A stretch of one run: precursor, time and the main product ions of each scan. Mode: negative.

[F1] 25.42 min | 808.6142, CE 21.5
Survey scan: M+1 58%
68.994 153
100.932 157
112.984 999
115.919 446
150.883 22
158.975 933
384.444 27
627.894 23
652.209 27

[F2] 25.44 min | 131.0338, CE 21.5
85.064 139
87.044 367
98.938 62
99.924 417
113.925 999
131.034 125

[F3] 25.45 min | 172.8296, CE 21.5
56.984 23
59.012 39
88.938 20
103.935 20
111.080 324
127.111 27
129.054 45
129.878 63
145.035 24
155.886 53
156.894 62
172.830 999

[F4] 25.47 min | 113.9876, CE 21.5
57.033 44
59.049 39
68.994 999
69.998 824
97.930 275
99.864 22
113.988 191

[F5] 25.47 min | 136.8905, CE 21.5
70.903 8
93.033 147
108.899 11
136.891 999

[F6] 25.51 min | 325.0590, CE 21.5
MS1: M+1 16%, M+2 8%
161.017 9
162.025 292
163.033 150
325.059 999

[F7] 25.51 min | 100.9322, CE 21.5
70.891 9
70.895 12
100.932 999

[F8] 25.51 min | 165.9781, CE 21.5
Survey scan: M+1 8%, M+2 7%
57.975 7
134.006 10
165.978 999

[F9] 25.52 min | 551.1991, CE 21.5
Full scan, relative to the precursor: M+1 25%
68.994 114
70.991 50
112.984 999

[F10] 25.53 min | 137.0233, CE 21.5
93.033 999
99.925 69
108.020 183
137.023 954

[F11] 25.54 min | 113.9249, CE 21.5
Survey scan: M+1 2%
57.033 15
59.049 18
68.956 339
68.994 506
69.998 467
97.930 132
113.925 999

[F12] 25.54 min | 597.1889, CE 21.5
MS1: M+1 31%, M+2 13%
66.027 21
80.103 20
100.932 151
112.984 152
115.919 534
158.975 999
334.759 25
388.207 21

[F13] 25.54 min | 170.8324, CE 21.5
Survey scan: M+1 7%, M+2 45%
111.009 17
112.984 21
127.075 160
170.832 999

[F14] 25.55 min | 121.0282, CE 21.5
94.028 34
100.993 28
121.028 999

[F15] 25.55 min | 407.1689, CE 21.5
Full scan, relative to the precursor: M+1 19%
68.994 62
79.943 25
79.956 23
112.984 999
284.918 29
298.741 30
374.884 29

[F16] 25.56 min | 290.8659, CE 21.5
112.984 76
164.888 93
228.906 22
258.848 36
258.876 999
290.866 25

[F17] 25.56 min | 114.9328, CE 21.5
68.994 135
97.930 100
99.924 499
114.933 999

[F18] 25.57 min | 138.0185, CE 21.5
52.990 18
96.959 38
108.020 103
129.856 17
138.018 999

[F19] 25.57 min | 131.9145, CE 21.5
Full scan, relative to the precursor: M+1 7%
70.886 51
99.924 78
100.932 72
115.919 999

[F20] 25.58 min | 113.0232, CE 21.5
68.994 999

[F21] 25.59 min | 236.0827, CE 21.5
87.924 129
91.930 266
103.919 424
107.925 125
119.954 71
135.992 73
145.930 174
146.938 98
161.893 80
162.892 77
174.009 278
176.024 849
178.040 999
190.927 77
203.864 140
203.941 227
204.940 216
236.085 111

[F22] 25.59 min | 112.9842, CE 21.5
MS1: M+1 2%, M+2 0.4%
68.994 999
112.984 101

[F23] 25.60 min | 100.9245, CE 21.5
99.924 340
100.896 7
100.903 6
100.925 413
100.932 999
100.966 19

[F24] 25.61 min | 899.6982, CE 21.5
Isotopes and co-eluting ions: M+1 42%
187.892 867
307.870 940
389.882 909
452.219 952
490.395 902
874.892 998
890.871 999

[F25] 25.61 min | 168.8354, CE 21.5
68.913 261
68.917 422
97.065 44
100.966 57
125.060 24
125.096 334
168.835 999

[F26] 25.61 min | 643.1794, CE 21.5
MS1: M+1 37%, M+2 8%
77.939 30
100.932 160
112.984 46
115.919 363
150.092 34
154.046 32
158.974 999
485.539 35

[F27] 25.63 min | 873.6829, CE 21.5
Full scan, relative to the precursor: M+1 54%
172.149 889
192.948 827
225.189 910
358.226 833
367.654 979
432.835 880
449.497 875
557.559 999

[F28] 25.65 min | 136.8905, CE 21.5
93.033 52
120.930 6
136.891 999

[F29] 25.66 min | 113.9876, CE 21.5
59.049 35
68.994 999
69.998 852
70.028 27
79.946 20
80.062 22
97.930 234
113.988 164

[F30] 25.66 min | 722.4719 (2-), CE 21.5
152.995 64
277.217 240
278.220 27
279.233 999
280.236 108
413.210 135
415.225 295
416.228 33
591.356 82
591.858 36
722.471 83
749.478 23
1165.708 114
1166.715 58
1167.719 21

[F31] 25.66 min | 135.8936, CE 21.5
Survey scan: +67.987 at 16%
93.033 21
99.924 15
133.967 11
135.894 999

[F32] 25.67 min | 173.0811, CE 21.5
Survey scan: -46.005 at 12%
51.915 32
59.012 87
99.925 66
100.966 36
111.080 494
115.920 40
116.927 36
127.112 47
129.054 31
154.947 40
155.886 93
156.894 107
173.081 999

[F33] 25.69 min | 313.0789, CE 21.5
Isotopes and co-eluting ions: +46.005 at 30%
70.907 63
74.989 30
75.007 157
91.021 999
255.234 26
297.047 65

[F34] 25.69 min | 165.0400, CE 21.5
57.974 42
96.959 35
109.933 25
121.028 371
129.071 31
134.006 83
149.008 999
150.008 43
165.040 831

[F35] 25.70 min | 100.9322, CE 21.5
83.929 6
100.932 999

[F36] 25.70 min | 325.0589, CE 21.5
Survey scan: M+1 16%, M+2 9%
70.893 8
161.017 11
162.025 284
163.033 156
325.059 999

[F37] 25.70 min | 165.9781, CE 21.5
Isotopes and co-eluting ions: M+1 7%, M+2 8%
57.975 6
134.006 10
165.978 999

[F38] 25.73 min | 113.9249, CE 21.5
59.049 21
68.994 426
69.998 437
97.930 125
113.925 999

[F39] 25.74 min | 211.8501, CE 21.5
118.923 132
167.107 27
176.880 29
179.858 999
180.858 396
211.849 163

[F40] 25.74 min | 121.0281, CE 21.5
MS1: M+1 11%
70.158 33
70.556 269
78.400 39
118.270 35
121.028 999

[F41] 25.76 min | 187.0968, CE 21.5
99.924 56
100.932 24
115.920 30
116.927 39
125.096 319
126.099 21
142.897 498
143.898 635
158.892 793
159.893 999
187.097 644

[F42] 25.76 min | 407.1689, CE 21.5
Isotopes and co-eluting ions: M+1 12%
68.994 80
70.034 236
112.984 999
162.121 23
176.884 24

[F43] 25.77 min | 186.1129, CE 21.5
99.925 24
125.096 387
127.888 22
141.904 43
142.897 576
156.894 27
158.892 999
167.201 22
186.113 649

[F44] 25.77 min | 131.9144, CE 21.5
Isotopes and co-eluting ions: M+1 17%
70.024 38
70.028 42
99.924 73
100.932 59
115.919 999

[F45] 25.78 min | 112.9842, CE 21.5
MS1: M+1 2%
68.994 999
112.984 96

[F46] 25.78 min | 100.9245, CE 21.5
69.009 62
69.013 167
100.925 999

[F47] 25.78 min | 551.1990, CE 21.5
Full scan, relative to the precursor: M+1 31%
68.994 106
112.984 999

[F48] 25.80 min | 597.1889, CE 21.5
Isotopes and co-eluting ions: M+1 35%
100.932 183
106.034 20
112.984 164
115.919 461
158.974 999
344.699 22

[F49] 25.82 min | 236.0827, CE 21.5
80.080 61
87.924 158
91.930 287
103.919 500
107.925 100
135.993 83
145.929 125
146.938 104
162.893 87
174.008 332
176.024 907
178.040 999
190.927 204
203.865 176
203.902 82
203.940 188
204.940 307
236.084 297

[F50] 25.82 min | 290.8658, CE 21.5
69.891 220
112.984 50
164.888 105
258.848 42
258.876 999
290.866 35

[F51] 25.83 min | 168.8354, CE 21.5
97.064 46
100.966 65
125.059 73
125.096 324
134.865 27
168.835 999

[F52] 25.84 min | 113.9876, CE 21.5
57.033 65
59.049 30
68.994 999
69.998 869
87.959 21
97.930 247
113.988 166

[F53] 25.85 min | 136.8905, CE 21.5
59.018 9
93.033 147
120.930 20
136.891 999

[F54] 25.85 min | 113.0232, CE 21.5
68.994 999

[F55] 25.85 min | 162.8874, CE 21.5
78.888 245
101.922 482
118.923 684
118.991 999
119.048 492
142.924 271

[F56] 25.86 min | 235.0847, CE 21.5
90.932 533
98.948 204
102.932 319
103.919 395
106.927 253
121.915 121
128.984 243
145.016 999
146.959 644
159.884 153
173.011 255
176.025 166
178.039 142
178.054 112
202.939 635
203.865 232
203.941 192
235.083 152

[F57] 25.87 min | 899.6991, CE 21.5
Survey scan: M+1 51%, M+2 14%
115.920 396
158.974 999
163.033 413
283.267 407
500.709 380
731.063 383

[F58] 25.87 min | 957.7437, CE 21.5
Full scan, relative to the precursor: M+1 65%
69.966 17
255.233 24
283.263 12
957.744 999

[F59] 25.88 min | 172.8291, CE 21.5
59.012 31
65.956 11
111.080 146
128.938 11
129.054 14
129.091 16
129.878 71
154.946 10
155.886 19
156.893 19
172.830 999

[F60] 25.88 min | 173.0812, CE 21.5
59.012 86
67.030 32
70.035 349
99.924 110
100.944 48
111.080 533
115.919 46
116.927 63
127.111 55
129.091 52
129.878 401
144.047 34
145.035 50
154.947 47
155.886 52
156.894 92
173.081 999

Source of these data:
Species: Solanum lycopersicum
MS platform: Thermo Q Exactive Plus Orbitrap
Study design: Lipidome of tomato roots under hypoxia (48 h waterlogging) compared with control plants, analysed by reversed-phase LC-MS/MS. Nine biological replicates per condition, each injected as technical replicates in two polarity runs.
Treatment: control (no waterlogging)
Strain: Moneymaker
Extract: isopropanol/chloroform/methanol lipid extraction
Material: roots
Method: C30 reversed phase, negative mode
Data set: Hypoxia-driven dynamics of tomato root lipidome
